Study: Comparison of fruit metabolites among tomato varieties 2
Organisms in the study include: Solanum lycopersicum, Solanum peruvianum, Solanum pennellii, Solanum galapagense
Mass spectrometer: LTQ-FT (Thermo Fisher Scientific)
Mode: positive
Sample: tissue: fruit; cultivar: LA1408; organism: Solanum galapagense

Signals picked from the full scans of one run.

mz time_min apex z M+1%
1141.664 54.28 2.4e4 - -
380.043 54.28 7.3e3 - -
378.040 54.31 3.8e4 - -
1101.661 54.34 6.9e3 - -
541.282 54.38 1.3e4 - -
1124.723 54.41 1.0e4 - -
379.043 54.41 6.1e3 - -
570.828 54.47 7.7e3 - -
236.186 54.50 7.6e3 - -
378.020 54.50 5.9e3 - -
610.214 54.50 5.8e3 - -
379.039 54.53 7.3e4 - -
844.691 54.53 1.5e4 - -
1253.537 54.53 1.2e4 - -
249.206 54.53 9.9e3 - -
811.401 54.53 9.6e3 - -
610.296 54.53 9.0e3 - -
235.175 54.53 8.9e3 - -
1125.647 54.53 6.4e3 - -
540.938 54.53 5.7e3 - -
1139.616 54.56 1.1e4 - -
237.188 54.56 8.4e3 - -
308.001 54.59 2.5e4 - -
609.311 54.65 8.0e3 - -
236.178 54.65 5.2e3 - -
1142.664 54.68 7.8e3 - -
415.199 54.71 8.4e3 - -
469.348 54.71 7.5e3 - -
236.185 54.74 7.7e4 - -
1126.694 54.77 1.2e4 - -
1124.647 54.80 2.0e4 1 25
1254.541 54.80 1.2e4 - -
759.556 54.80 7.9e3 - -
236.182 54.80 7.3e3 - -
810.938 54.80 6.9e3 - -
266.233 54.82 9.1e3 - -
758.588 54.85 7.1e3 - -
308.000 55.03 8.2e4 - -
1101.702 55.03 6.2e4 - -
415.199 55.03 4.1e4 2 32
